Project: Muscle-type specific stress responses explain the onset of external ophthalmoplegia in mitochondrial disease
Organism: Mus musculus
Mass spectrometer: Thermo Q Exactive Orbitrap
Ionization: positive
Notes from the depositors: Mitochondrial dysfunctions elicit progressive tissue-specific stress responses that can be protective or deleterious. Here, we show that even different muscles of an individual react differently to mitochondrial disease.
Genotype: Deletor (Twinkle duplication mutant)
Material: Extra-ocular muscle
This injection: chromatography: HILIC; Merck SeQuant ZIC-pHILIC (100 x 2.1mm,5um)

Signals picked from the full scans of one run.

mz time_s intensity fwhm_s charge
258.279 156 4.0e5 16 -
212.123 156 4.0e5 7 -
220.154 156 3.5e5 17 -
123.117 156 3.1e5 10 -
234.134 157 1.6e6 24 -
199.096 157 1.4e6 31 -
270.191 157 1.2e6 21 -
319.259 157 1.0e6 16 -
300.181 157 5.0e5 21 -
245.186 157 4.7e5 8 -
268.154 157 4.0e5 12 -
334.295 157 3.7e5 13 -
236.128 157 3.4e5 16 -
328.233 157 3.1e5 9 -
121.101 157 2.8e5 7 -
237.170 158 1.4e6 13 -
298.186 158 7.5e5 19 -
133.101 158 5.7e5 34 -
87.080 158 5.2e5 19 -
257.222 158 4.9e5 13 -
127.112 158 4.5e5 35 -
336.201 159 1.5e6 20 -
232.154 159 1.5e6 19 -
240.144 159 1.4e6 12 -
343.186 159 1.2e6 14 -
248.186 159 1.2e6 14 -
202.107 159 1.1e6 21 -
200.164 159 1.1e6 22 -
171.149 159 9.9e5 29 -
280.167 159 9.2e5 10 -
186.149 159 8.6e5 26 -
223.118 159 7.4e5 13 -
242.175 159 6.5e5 20 -
189.112 159 6.1e5 20 -
180.138 159 6.1e5 16 -
231.138 159 5.9e5 17 -
284.207 159 5.4e5 13 -
281.196 159 5.2e5 12 -
210.185 159 5.2e5 20 -
195.102 159 4.6e5 26 -
217.191 159 4.4e5 9 -
151.112 159 4.4e5 30 -
290.252 159 4.1e5 13 -
222.143 159 4.1e5 22 -
358.243 159 3.9e5 8 -
380.191 159 3.0e5 7 -
157.086 161 1.5e6 21 -
197.117 161 1.4e6 22 -
534.312 161 7.5e5 14 1
208.154 161 6.4e5 15 -
343.259 161 5.7e5 15 -
267.180 161 4.9e5 15 -
174.139 161 4.2e5 14 -
199.169 161 4.2e5 23 -
185.154 161 3.4e5 13 -
227.212 162 1.3e6 15 -
191.128 162 1.2e6 15 -
265.164 162 1.2e6 12 -
254.160 162 1.2e6 17 -
288.093 162 1.1e6 20 -
207.102 162 1.0e6 20 -
165.127 162 9.7e5 19 -
220.146 162 9.6e5 29 -
226.165 162 9.1e5 13 -
386.265 162 7.1e5 17 -
278.160 162 5.8e5 37 -
139.112 162 5.2e5 33 -
338.181 162 4.6e5 23 -
327.008 162 4.5e5 13 -
210.149 162 4.4e5 12 -
297.217 162 4.1e5 16 -
184.170 162 3.7e5 15 -
217.163 162 3.0e5 7 -
260.186 163 1.8e6 33 -
302.305 163 1.1e6 19 -
239.139 163 9.1e5 20 -
139.075 163 8.8e5 23 -
179.091 163 8.6e5 13 -
208.133 163 7.3e5 30 -
210.112 163 6.8e5 16 -
171.138 163 6.0e5 12 -
167.070 163 6.0e5 33 -
410.239 163 5.9e5 17 -
150.091 163 5.3e5 26 -
262.129 163 5.1e5 21 -
181.086 163 5.1e5 28 -
276.144 163 4.8e5 22 -
136.112 163 4.4e5 9 -
332.243 163 4.2e5 28 -
218.175 163 4.1e5 19 -
188.092 163 4.1e5 21 -
113.096 163 3.6e5 21 -
87.044 163 3.2e5 8 -
224.164 163 3.1e5 15 -
230.248 164 1.8e6 15 -
230.175 164 1.6e6 29 -
217.107 164 1.5e6 26 -
490.285 164 1.4e6 12 -
223.154 164 1.4e6 12 -
268.175 164 1.1e6 16 -
